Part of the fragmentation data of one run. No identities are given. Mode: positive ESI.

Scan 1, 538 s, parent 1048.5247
TOP, above 70% of base peak: [184.074]
MID, 10-30%: [86.097, 125.000]
LOW, below 10%: [185.077, 91.933]

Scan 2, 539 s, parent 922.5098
TOP, above 70% of base peak: [184.074]
MID, 10-30%: [86.097, 125.000]
LOW, below 10%: [185.077, 91.933, 886.530, 91.928, 186.077, 883.346, 551.542, 129.149]

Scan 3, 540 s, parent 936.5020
TOP, above 70% of base peak: [184.074]
MID, 10-30%: [86.097, 125.000, 936.498]
LOW, below 10%: [198.091, 548.741, 317.224, 755.398, 185.078, 73.029, 367.407]

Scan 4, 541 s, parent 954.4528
TOP, above 70% of base peak: [184.074]
MID, 10-30%: [86.097, 954.451, 125.000]
LOW, below 10%: [91.932, 185.077]

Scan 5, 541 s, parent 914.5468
TOP, above 70% of base peak: [184.074]
MID, 10-30%: [86.097, 125.000]
LOW, below 10%: [469.331, 91.930, 914.555, 878.561]

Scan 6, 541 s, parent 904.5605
TOP, above 70% of base peak: [184.074]
MID, 10-30%: [86.097, 125.000, 904.558]
LOW, below 10%: [91.933, 185.077, 91.927]

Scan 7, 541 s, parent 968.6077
TOP, above 70% of base peak: [259.170]
HIGH, 30-70%: [184.074]
MID, 10-30%: [203.107, 260.173]
LOW, below 10%: [86.097, 125.000, 561.265, 185.078, 259.198]

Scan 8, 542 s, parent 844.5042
TOP, above 70% of base peak: [184.074]
MID, 10-30%: [86.097, 844.505]
LOW, below 10%: [125.000, 185.077, 60.082, 91.933]

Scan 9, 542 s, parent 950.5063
TOP, above 70% of base peak: [184.074]
MID, 10-30%: [86.097, 125.000, 950.510]
LOW, below 10%: [91.934, 185.077, 198.090, 914.529, 91.927]

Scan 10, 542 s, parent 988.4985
TOP, above 70% of base peak: [184.074]
MID, 10-30%: [86.097, 988.498, 125.000]
LOW, below 10%: [91.932, 185.077, 953.544]

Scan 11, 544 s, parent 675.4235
TOP, above 70% of base peak: [675.424]
MID, 10-30%: [184.074, 91.933]
LOW, below 10%: [59.061, 75.048, 259.262, 65.085, 122.897]

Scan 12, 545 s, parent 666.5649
TOP, above 70% of base peak: [666.566]
MID, 10-30%: [91.933, 59.061]
LOW, below 10%: [91.927, 74.063, 134.914]

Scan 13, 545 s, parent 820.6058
TOP, above 70% of base peak: [184.074]
MID, 10-30%: [86.097, 91.931, 125.000]
LOW, below 10%: [788.575, 756.556, 59.061, 60.082]

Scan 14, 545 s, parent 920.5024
TOP, above 70% of base peak: [184.074]
MID, 10-30%: [86.097, 125.000]
LOW, below 10%: [185.077, 91.933, 884.533, 920.498]

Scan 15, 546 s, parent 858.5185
TOP, above 70% of base peak: [184.074]
MID, 10-30%: [86.097, 858.520, 125.000]
LOW, below 10%: [198.090, 185.077, 469.326, 60.082, 822.541, 413.268, 91.930]

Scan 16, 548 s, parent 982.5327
TOP, above 70% of base peak: [184.074]
MID, 10-30%: [86.097, 125.000, 982.537]
LOW, below 10%: [185.078, 946.542, 198.090, 91.932]

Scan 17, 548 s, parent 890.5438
TOP, above 70% of base peak: [184.074]
MID, 10-30%: [86.097, 125.000]
LOW, below 10%: [890.538, 91.934, 91.928, 185.078, 198.089]

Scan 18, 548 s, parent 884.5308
TOP, above 70% of base peak: [184.074]
MID, 10-30%: [86.097, 125.000, 91.932]
LOW, below 10%: [185.077]

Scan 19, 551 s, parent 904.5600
TOP, above 70% of base peak: [184.074]
MID, 10-30%: [86.097, 904.564]
LOW, below 10%: [125.000, 185.078]

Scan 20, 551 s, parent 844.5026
TOP, above 70% of base peak: [184.074]
MID, 10-30%: [86.097, 125.000]
LOW, below 10%: [844.503, 185.078, 60.082, 91.930]

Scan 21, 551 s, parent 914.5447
TOP, above 70% of base peak: [184.074]
MID, 10-30%: [86.097, 914.548]
LOW, below 10%: [125.000, 469.332, 91.929, 185.077, 878.574]

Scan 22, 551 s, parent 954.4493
TOP, above 70% of base peak: [184.074]
MID, 10-30%: [954.456, 86.097, 125.000]
LOW, below 10%: [185.077, 91.929, 198.090]

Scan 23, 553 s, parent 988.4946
TOP, above 70% of base peak: [184.074]
MID, 10-30%: [86.097, 988.491, 125.000]
LOW, below 10%: [185.078, 91.929, 951.555, 91.935, 104.108, 98.985, 952.545]

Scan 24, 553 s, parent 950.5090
TOP, above 70% of base peak: [184.074]
MID, 10-30%: [86.097, 950.511, 125.001]
LOW, below 10%: [198.090, 185.077, 91.934, 91.928]

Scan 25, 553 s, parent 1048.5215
TOP, above 70% of base peak: [184.074]
MID, 10-30%: [86.097, 125.000, 1048.526]
LOW, below 10%: [185.078, 98.985, 104.107]

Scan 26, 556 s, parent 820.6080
TOP, above 70% of base peak: [184.074]
MID, 10-30%: [86.097, 125.000]
LOW, below 10%: [756.552, 91.930, 59.061, 60.082, 788.581, 185.077]

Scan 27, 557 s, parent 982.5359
TOP, above 70% of base peak: [184.074]
MID, 10-30%: [86.097, 125.000, 982.542]
LOW, below 10%: [185.078, 946.546]

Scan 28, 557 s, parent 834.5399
TOP, above 70% of base peak: [184.074]
MID, 10-30%: [86.097, 615.499, 834.533, 125.000]
LOW, below 10%: [91.933, 146.982, 59.061, 185.078, 616.494, 775.463]

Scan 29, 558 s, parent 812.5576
TOP, above 70% of base peak: [184.074]
MID, 10-30%: [86.097, 812.558]
LOW, below 10%: [125.000, 60.082, 185.077]

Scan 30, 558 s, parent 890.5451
TOP, above 70% of base peak: [184.074]
MID, 10-30%: [86.097, 890.548, 125.000]
LOW, below 10%: [185.078, 198.089]

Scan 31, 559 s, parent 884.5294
TOP, above 70% of base peak: [184.074]
MID, 10-30%: [86.097, 884.527, 125.000]
LOW, below 10%: [185.078, 91.932]

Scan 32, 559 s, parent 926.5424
TOP, above 70% of base peak: [184.074]
HIGH, 30-70%: [671.527, 86.097, 926.547]
MID, 10-30%: [672.523]
LOW, below 10%: [146.982, 185.076, 463.937, 271.943, 181.959, 197.831, 76.076]

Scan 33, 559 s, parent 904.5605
TOP, above 70% of base peak: [184.074]
MID, 10-30%: [86.097, 904.562, 125.000]
LOW, below 10%: [185.077]

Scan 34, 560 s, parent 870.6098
TOP, above 70% of base peak: [184.074]
MID, 10-30%: [86.097, 812.561]
LOW, below 10%: [125.000, 813.562, 849.341, 91.929]

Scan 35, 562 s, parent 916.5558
TOP, above 70% of base peak: [184.074]
MID, 10-30%: [86.097, 125.000, 916.557]
LOW, below 10%: [469.330, 185.077, 91.930, 470.335, 880.567]

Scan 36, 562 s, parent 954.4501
TOP, above 70% of base peak: [184.074]
MID, 10-30%: [86.097, 954.455, 125.000]
LOW, below 10%: [91.933, 198.089, 185.077, 71.074]

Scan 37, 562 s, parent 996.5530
TOP, above 70% of base peak: [184.074]
MID, 10-30%: [86.097, 125.000, 996.554]
LOW, below 10%: [91.932, 185.077]

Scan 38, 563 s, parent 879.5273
TOP, above 70% of base peak: [184.074]
MID, 10-30%: [86.097, 879.525, 91.929]
LOW, below 10%: [125.000, 539.233, 302.982, 354.655, 627.580, 272.339, 116.991, 724.060, 204.221, 147.916, 131.009, 126.871, 68.991]

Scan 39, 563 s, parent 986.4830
TOP, above 70% of base peak: [184.074]
MID, 10-30%: [86.097, 125.000]
LOW, below 10%: [91.932, 185.077, 71.074]

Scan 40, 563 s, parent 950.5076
TOP, above 70% of base peak: [184.074]
MID, 10-30%: [86.097, 125.000]
LOW, below 10%: [950.518, 892.544, 185.078, 198.090, 91.928, 91.934]

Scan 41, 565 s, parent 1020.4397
TOP, above 70% of base peak: [184.074]
HIGH, 30-70%: [1020.442]
MID, 10-30%: [86.097, 125.001, 91.930]
LOW, below 10%: [198.089, 185.078, 91.935, 397.917, 259.170, 967.894, 262.963]

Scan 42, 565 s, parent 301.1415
TOP, above 70% of base peak: [301.142]
LOW, below 10%: [106.066, 102.092, 89.060, 59.061, 92.939, 133.086, 227.111]

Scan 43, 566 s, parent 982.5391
TOP, above 70% of base peak: [184.074]
MID, 10-30%: [86.097, 125.000, 982.545]
LOW, below 10%: [185.077, 91.931, 71.074]

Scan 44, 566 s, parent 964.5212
TOP, above 70% of base peak: [184.074]
MID, 10-30%: [86.097, 125.001, 964.521]
LOW, below 10%: [185.078, 906.550, 91.931]

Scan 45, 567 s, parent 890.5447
TOP, above 70% of base peak: [184.074]
MID, 10-30%: [86.097, 890.549, 125.000]
LOW, below 10%: [185.077]

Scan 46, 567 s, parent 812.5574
TOP, above 70% of base peak: [184.074]
MID, 10-30%: [86.097, 812.558]
LOW, below 10%: [125.000, 60.082, 185.077]

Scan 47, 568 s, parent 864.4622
TOP, above 70% of base peak: [184.074]
MID, 10-30%: [86.097, 125.000]
LOW, below 10%: [91.929, 185.077, 864.469, 91.935, 60.082, 343.272, 396.875]

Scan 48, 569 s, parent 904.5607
TOP, above 70% of base peak: [184.074]
MID, 10-30%: [86.097, 904.563, 125.000]
LOW, below 10%: [185.078]

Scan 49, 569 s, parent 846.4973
TOP, above 70% of base peak: [184.074]
MID, 10-30%: [86.097, 846.502, 125.000, 505.173]
LOW, below 10%: [185.078, 60.082, 237.051]

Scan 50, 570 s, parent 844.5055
TOP, above 70% of base peak: [184.074]
MID, 10-30%: [86.097, 844.502, 125.000]
LOW, below 10%: [505.175, 503.158, 91.929, 60.082, 185.077]

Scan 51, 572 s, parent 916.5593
TOP, above 70% of base peak: [184.074]
MID, 10-30%: [86.097, 916.558, 125.000]
LOW, below 10%: [469.330, 185.078, 470.333, 71.074]

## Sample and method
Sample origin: Homo sapiens
MS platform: Q-Exactive
Preparation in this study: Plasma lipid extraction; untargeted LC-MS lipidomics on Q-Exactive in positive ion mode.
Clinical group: early-stage lung cancer
Material: plasma
Method: positive mode LC-MS, Q-Exactive
Dataset: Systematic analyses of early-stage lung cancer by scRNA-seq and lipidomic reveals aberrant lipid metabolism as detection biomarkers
